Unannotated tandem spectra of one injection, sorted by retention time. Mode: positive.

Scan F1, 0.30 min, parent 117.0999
m/z,Abund
58.889,32
59.058,32
59.062,65
59.067,32
72.047,32
72.064,32
74.097,100
74.099,65
75.092,32
75.100,65
98.975,65
98.983,65
117.098,68

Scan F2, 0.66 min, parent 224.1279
m/z,Abund
58.064,4
89.058,9
121.063,9
140.082,4
141.104,4
145.088,4
147.106,4
148.030,4
149.018,4
149.030,4
165.054,17
207.159,9
224.126,52
224.130,100

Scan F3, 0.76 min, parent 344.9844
m/z,Abund
59.071,5
104.993,24
262.973,19
262.977,19
262.982,33
262.986,29
263.014,9
328.069,9
328.204,19
344.979,100
344.987,67

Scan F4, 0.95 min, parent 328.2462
m/z,Abund
175.999,17
279.234,11
328.246,100

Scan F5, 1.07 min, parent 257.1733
m/z,Abund
59.072,24
173.123,49
212.899,49
215.135,49
240.150,49
257.177,100

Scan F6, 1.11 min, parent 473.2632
m/z,Abund
59.059,6
59.063,11
59.067,18
211.203,6
348.850,6
348.916,6
375.714,6
385.044,6
387.869,6
390.961,6
392.810,6
392.972,6
473.262,100

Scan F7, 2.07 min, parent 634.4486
m/z,Abund
181.019,5
335.240,5
379.272,5
433.054,5
452.734,5
484.990,5
491.274,5
493.334,5
510.802,5
528.760,5
528.945,5
530.887,5
549.701,5
634.453,100

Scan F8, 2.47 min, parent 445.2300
m/z,Abund
59.066,11
445.229,100

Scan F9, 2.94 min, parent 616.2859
m/z,Abund
401.053,5
459.260,10
518.305,16
518.318,16
518.328,21
534.291,10
616.282,85
616.289,100

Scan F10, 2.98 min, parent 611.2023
m/z,Abund
356.085,65
576.470,65
594.490,100

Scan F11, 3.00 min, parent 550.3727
m/z,Abund
126.091,6
199.123,6
482.085,6
491.280,6
493.095,6
508.334,6
531.365,13
550.370,81
550.377,100

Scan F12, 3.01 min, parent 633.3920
m/z,Abund
529.387,11
529.409,18
551.368,35
551.388,35
573.357,29
633.393,100

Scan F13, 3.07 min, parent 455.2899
m/z,Abund
105.067,5
155.012,5
314.275,15
334.948,5
350.923,5
371.261,5
392.368,5
394.248,5
437.278,20
446.816,10
455.293,100

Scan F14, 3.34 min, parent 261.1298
m/z,Abund
59.063,3
118.978,3
140.997,3
183.139,3
188.153,3
190.984,3
198.124,3
199.207,3
200.970,7
201.004,3
201.062,3
202.919,3
203.123,3
261.130,100

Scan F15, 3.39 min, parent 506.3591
m/z,Abund
243.155,5
291.290,5
320.040,5
324.944,5
345.978,5
355.882,5
360.980,5
418.839,5
444.898,5
446.234,5
464.230,5
485.921,5
488.254,5
506.360,100

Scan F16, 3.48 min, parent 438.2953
m/z,Abund
239.144,13
284.289,8
420.295,8
421.344,21
421.350,21
421.359,21
421.365,17
438.289,33
438.298,100

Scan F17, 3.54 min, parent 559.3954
m/z,Abund
59.065,17
559.389,93
559.399,100

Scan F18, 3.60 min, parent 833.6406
m/z,Abund
487.985,4
595.058,4
729.341,4
745.544,4
749.871,4
760.603,4
761.975,4
770.172,4
771.729,4
772.302,4
773.009,4
833.639,100
833.647,69

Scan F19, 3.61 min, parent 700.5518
m/z,Abund
133.085,5
700.556,100

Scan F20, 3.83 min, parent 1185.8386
m/z,Abund
1125.251,13
1155.908,6
1155.971,6
1156.158,6
1156.240,6
1164.450,6
1167.751,6
1168.832,6
1176.777,6
1180.935,6
1184.146,6
1185.829,100
1185.839,93

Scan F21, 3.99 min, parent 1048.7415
m/z,Abund
525.353,5
1048.735,100
1048.745,80

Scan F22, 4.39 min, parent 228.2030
m/z,Abund
67.057,16
95.088,33
111.078,16
127.082,16
133.099,33
147.116,33
175.139,33
193.160,51
211.162,16
211.168,33
228.203,100

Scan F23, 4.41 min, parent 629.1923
m/z,Abund
297.093,8
356.062,8
371.084,13
371.092,26
371.103,17
372.091,8
372.099,35
372.108,22
445.139,8
446.108,8
612.160,13
629.193,100
629.200,87

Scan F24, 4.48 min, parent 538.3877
m/z,Abund
281.043,6
505.102,13
521.136,13
536.811,7
538.381,100
538.387,83

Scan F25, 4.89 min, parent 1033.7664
m/z,Abund
131.071,7
356.092,7
860.715,15
866.769,7
891.857,7
911.623,7
913.693,7
929.796,7
931.581,7
945.901,7
946.279,7
949.428,7
1033.760,100
1033.774,93

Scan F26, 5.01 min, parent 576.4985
m/z,Abund
279.223,33
279.227,41
279.237,67
447.351,16
559.460,58
559.473,50
559.487,25
576.494,100

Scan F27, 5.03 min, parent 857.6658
m/z,Abund
242.935,4
667.358,4
753.664,4
754.068,4
769.847,4
777.538,4
795.516,4
795.731,4
795.798,4
796.807,4
797.617,4
797.892,4
857.663,100
857.676,58

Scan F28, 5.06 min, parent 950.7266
m/z,Abund
516.213,4
844.842,4
845.873,4
846.104,4
850.705,4
950.726,100

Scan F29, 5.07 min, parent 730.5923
m/z,Abund
386.388,5
387.372,5
405.200,5
510.882,5
522.721,5
555.117,5
564.890,5
566.883,5
580.841,5
624.295,5
624.895,5
630.123,5
730.586,100
730.602,70

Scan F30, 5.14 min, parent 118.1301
m/z,Abund
58.069,21
58.075,13
59.076,13
59.082,8
72.080,13
76.077,13
86.095,25
86.099,29
100.116,13
101.118,17
101.125,17
118.126,100

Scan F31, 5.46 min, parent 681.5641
m/z,Abund
673.486,11
681.559,100
681.570,83

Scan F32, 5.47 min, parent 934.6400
m/z,Abund
563.219,4
637.304,4
830.954,4
833.636,4
843.062,4
843.316,4
843.513,4
846.861,4
847.071,4
861.524,4
934.633,92
934.641,100

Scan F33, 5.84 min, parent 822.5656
m/z,Abund
509.499,3
804.529,16
804.553,10
804.561,16
822.559,47
822.571,100

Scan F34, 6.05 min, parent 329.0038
m/z,Abund
59.068,5
98.980,10
98.984,25
174.990,25
174.994,25
176.987,25
250.994,15
252.991,30
252.995,35
253.002,30
328.999,55
329.004,100

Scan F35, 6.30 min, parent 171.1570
m/z,Abund
55.060,10
59.066,10
72.042,20
72.053,30
89.071,30
153.057,20
171.154,100
171.157,100

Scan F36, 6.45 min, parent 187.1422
m/z,Abund
60.084,24
83.085,24
88.018,76
88.027,76
105.003,24
105.032,24
111.046,24
123.088,24
145.093,100
169.960,49
187.143,100

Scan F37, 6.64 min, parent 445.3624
m/z,Abund
59.063,44
298.242,44
428.360,58
428.378,100
428.389,100
445.360,58

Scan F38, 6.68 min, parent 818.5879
m/z,Abund
184.069,5
784.563,11
800.565,17
800.585,22
818.587,83
818.595,100

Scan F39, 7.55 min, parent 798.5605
m/z,Abund
512.330,3
798.552,56
798.560,100

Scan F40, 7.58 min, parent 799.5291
m/z,Abund
98.980,3
696.930,6
799.518,75
799.538,100

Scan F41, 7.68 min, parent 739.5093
m/z,Abund
503.298,5
598.473,5
680.423,9
685.552,5
703.566,9
739.508,100
739.516,76

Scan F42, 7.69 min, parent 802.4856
m/z,Abund
740.519,17
802.485,50
802.497,100

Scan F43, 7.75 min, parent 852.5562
m/z,Abund
575.481,16
575.494,59
575.505,48
575.511,37
835.502,14
835.510,27
835.526,41
835.535,34
835.559,18
852.553,100
852.561,71

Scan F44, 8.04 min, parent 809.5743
m/z,Abund
184.067,8
184.078,4
747.223,4
747.741,4
747.949,4
748.680,4
749.457,8
749.716,4
751.493,4
765.931,4
809.564,95
809.572,100

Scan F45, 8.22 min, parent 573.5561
m/z,Abund
59.059,5
569.561,10
573.553,100
573.563,80

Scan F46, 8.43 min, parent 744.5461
m/z,Abund
184.069,8
714.159,8
722.341,8
722.489,8
744.538,50
744.557,100

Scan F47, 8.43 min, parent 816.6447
m/z,Abund
758.520,32
758.543,43
758.555,74
758.567,64
816.655,100

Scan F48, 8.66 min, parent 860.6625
m/z,Abund
184.077,7
860.666,100
860.674,94

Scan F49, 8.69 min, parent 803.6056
m/z,Abund
743.237,13
744.558,13
745.530,56
745.538,99
745.549,93
745.565,99
745.580,49
803.599,100

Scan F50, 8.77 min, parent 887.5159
m/z,Abund
59.061,9
184.067,9
627.548,9
762.461,9
766.539,9
785.351,9
790.738,9
828.558,18
829.555,9
887.521,100

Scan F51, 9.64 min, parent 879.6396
m/z,Abund
781.546,10
820.613,11
821.548,21
821.568,52
821.576,78
821.588,79
821.601,47
879.637,79
879.645,100

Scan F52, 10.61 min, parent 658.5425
m/z,Abund
287.229,11
337.263,11
337.279,18
497.371,11
641.483,18
641.508,23
658.535,94
658.543,100

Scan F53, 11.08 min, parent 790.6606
m/z,Abund
732.578,52
732.597,91
732.605,100
732.616,81
732.628,47
790.658,90
790.666,56

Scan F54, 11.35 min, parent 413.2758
m/z,Abund
59.061,4
301.140,8
319.181,8
319.189,12
319.196,12
320.197,17
413.271,96
413.277,100

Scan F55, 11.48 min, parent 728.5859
m/z,Abund
265.177,6
710.557,6
710.573,19
710.606,31
728.575,100
728.583,94
728.590,95

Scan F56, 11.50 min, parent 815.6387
m/z,Abund
176.170,4
757.598,7
769.545,7
815.629,74
815.642,100

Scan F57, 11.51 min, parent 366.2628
m/z,Abund
59.066,5
88.078,5
88.107,21
88.113,100
88.115,63
88.119,42
349.271,5
366.267,74

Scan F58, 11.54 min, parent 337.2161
m/z,Abund
59.062,52
59.072,12
337.215,100

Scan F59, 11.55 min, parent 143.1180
m/z,Abund
82.998,9
84.080,9
101.012,14
101.107,24
101.110,19
143.117,100

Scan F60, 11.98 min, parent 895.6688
m/z,Abund
837.579,20
837.587,29
837.595,29
837.603,34
837.611,44
837.624,39
837.636,29
895.660,100
895.681,54

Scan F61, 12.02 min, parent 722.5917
m/z,Abund
59.068,3
184.069,10
720.349,6
722.588,68
722.600,100

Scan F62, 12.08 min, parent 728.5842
m/z,Abund
59.074,5
253.290,5
622.877,5
640.994,5
654.808,5
667.965,5
668.249,5
668.304,5
670.962,5
676.919,5
684.879,5
685.016,5
728.579,69
728.591,100

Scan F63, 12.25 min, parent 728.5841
m/z,Abund
337.282,5
345.140,5
390.284,9
539.418,5
553.056,5
560.416,5
565.206,5
567.483,5
604.891,5
606.940,5
608.106,5
622.740,5
728.579,95
728.587,100

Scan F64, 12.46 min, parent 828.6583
m/z,Abund
770.577,23
770.593,64
770.609,52
770.617,40
770.628,47
828.668,100

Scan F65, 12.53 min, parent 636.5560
m/z,Abund
337.271,10
339.278,10
339.285,20
601.497,15
601.511,25
601.528,20
619.524,20
636.551,80
636.558,100

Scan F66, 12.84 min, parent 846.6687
m/z,Abund
786.649,10
787.799,7
788.576,17
788.584,24
788.608,100
788.620,45
788.628,31
788.636,31
788.644,24
846.662,70
846.671,77

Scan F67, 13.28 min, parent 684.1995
m/z,Abund
429.077,11
684.198,100
684.206,84

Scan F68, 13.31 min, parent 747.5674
m/z,Abund
169.198,6
606.532,12
606.543,19
687.521,12
747.564,100

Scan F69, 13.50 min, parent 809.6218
m/z,Abund
629.601,7
791.622,7
791.638,10
791.654,20
791.670,10
809.616,34
809.628,100

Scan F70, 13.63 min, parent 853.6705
m/z,Abund
853.481,14
853.560,18
853.576,25
853.584,14
853.593,21
853.605,14
853.626,14
853.638,48
853.651,37
853.663,59
853.679,100
853.696,59
853.712,29
853.721,14

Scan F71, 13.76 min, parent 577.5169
m/z,Abund
59.058,5
105.029,5
413.265,5
435.822,5
449.319,5
457.170,5
460.226,5
471.816,5
517.340,5
517.858,5
519.293,5
575.731,10
577.509,95
577.515,100

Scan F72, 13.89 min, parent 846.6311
m/z,Abund
304.743,2
829.692,4
846.622,100
846.639,87

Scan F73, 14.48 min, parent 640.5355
m/z,Abund
339.282,61
341.297,46
605.540,46
605.547,61
605.565,69
640.532,100

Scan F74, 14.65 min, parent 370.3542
m/z,Abund
59.059,3
161.129,7
370.355,100

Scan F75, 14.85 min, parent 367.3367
m/z,Abund
88.111,26
88.113,30
88.117,30
88.121,11
89.118,26
367.338,100

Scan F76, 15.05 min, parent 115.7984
m/z,Abund
72.083,5
74.098,100

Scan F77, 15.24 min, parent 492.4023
m/z,Abund
102.123,31
102.128,63
475.288,10
492.399,100
492.408,69

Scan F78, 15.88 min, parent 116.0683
m/z,Abund
72.083,5
74.098,100

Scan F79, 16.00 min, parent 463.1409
m/z,Abund
342.016,25
405.240,16
430.072,25
430.087,33
446.100,50
446.115,100
446.121,58
446.127,33
463.141,75
463.147,83

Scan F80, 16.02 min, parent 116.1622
m/z,Abund
72.081,5
74.098,100

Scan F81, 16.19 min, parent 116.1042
m/z,Abund
72.083,5
74.099,100

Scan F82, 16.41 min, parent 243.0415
m/z,Abund
141.995,54
165.990,13
165.999,29
183.010,13
183.018,62
183.026,83
183.969,13
184.988,29
184.992,29
187.154,13
243.038,100
243.045,67

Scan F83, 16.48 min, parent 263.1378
m/z,Abund
81.045,76
104.990,76
105.031,49
113.059,49
132.134,100
132.143,76
202.975,49
204.941,49

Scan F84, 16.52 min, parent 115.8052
m/z,Abund
72.083,7
74.098,100

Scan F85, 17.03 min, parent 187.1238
m/z,Abund
88.022,17
104.989,22
104.993,39
105.026,17
127.954,28
145.099,17
169.964,100
169.967,72
187.123,89
187.127,83

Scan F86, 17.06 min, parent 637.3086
m/z,Abund
637.283,45
637.304,72
637.315,61
637.329,50
637.447,39
637.461,55
637.472,39
637.479,100
637.486,45
637.497,50
637.522,50
637.529,34
637.536,34
637.543,45

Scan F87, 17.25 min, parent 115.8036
m/z,Abund
72.086,6
74.098,100

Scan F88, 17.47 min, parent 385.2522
m/z,Abund
59.062,59
59.067,30
385.250,100
385.256,64

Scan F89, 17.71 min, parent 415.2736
m/z,Abund
59.063,13
327.034,13
357.133,13
357.224,13
371.011,13
415.276,100

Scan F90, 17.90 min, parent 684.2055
m/z,Abund
73.049,5
133.090,5
559.810,5
559.910,5
560.379,5
560.773,5
579.908,5
682.063,10
684.197,100
684.208,70

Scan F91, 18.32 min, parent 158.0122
m/z,Abund
54.987,5
97.995,10
98.970,33
98.975,100
98.980,62
116.033,9
158.013,99

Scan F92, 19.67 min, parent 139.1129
m/z,Abund
54.989,24
56.059,24
68.999,24
69.036,24
71.089,24
79.057,24
79.956,24
80.948,24
97.075,49
97.080,49
97.987,49
97.994,76
139.112,76
139.116,100

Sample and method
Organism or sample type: Homo sapiens
Study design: Plasma lipidomics of women with cervical intraepithelial neoplasia grades 1 and 2/3, cervical cancer, and healthy controls. The study asks how plasma lipids change along progression from normal to precancer to cancer.
Preparation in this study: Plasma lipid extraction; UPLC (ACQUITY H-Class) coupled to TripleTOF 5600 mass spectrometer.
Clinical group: cervical intraepithelial neoplasia grade 1
Material: plasma
Title: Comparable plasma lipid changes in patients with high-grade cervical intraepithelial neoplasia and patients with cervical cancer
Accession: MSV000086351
